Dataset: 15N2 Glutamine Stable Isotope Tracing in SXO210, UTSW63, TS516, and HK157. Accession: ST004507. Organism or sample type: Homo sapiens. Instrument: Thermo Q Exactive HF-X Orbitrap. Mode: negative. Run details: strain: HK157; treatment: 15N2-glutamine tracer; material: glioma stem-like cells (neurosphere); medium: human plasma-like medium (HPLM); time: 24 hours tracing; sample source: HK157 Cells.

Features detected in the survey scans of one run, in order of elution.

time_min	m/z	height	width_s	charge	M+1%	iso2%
11.80	366.987	4.8e4	139	-	-	-
11.81	98.949	4.1e4	40	-	-	-
11.81	116.931	3.9e4	7	-	-	-
11.83	131.083	1.9e5	20	-	-	-
11.83	384.834	7.2e4	39	-	-	-
11.83	168.994	7.1e4	25	-	-	-
11.83	384.986	6.2e4	41	-	-	-
11.83	146.966	4.5e4	76	-	-	-
11.87	117.929	6.4e5	6	-	-	-
11.89	116.926	4.8e4	7	-	-	-
11.91	156.991	7.3e5	18	-	-	-
11.91	181.009	2.6e5	243	-	-	-
11.91	126.020	4.3e4	74	-	-	-
11.93	94.993	2.2e5	29	-	-	-
11.93	178.973	4.7e4	7	-	-	-
11.97	168.985	9.4e4	46	-	-	-
11.97	137.036	3.6e4	46	-	-	-
11.99	384.960	8.9e4	9	-	-	-
12.01	374.920	3.5e4	50	-	-	-
12.03	141.048	4.9e4	28	-	-	-
12.05	224.840	7.3e4	23	-	-	-
12.09	99.926	1.4e5	18	-	-	-
12.09	169.031	1.1e5	9	-	-	-
12.11	273.883	4.5e5	39	-	-	-
12.11	196.903	2.9e5	28	-	-	-
12.11	176.895	8.0e4	15	-	-	-
12.11	115.921	5.4e4	25	-	-	-
12.11	109.041	3.6e4	87	-	-	-
12.13	114.934	5.7e5	26	-	-	-
12.13	176.010	1.2e5	68	-	-	-
12.13	270.889	1.2e5	29	-	-	-
12.13	116.931	9.7e4	6	-	-	-
12.13	316.890	8.2e4	22	-	-	-
12.13	116.925	7.2e4	7	-	-	-
12.13	332.863	3.9e4	12	-	-	-
12.15	168.986	1.2e5	27	-	-	-
12.15	168.950	1.1e5	25	-	-	-
12.15	116.935	3.6e4	41	-	-	-
12.15	433.016	3.5e4	117	-	-	-
12.17	136.892	2.3e5	21	-	-	-
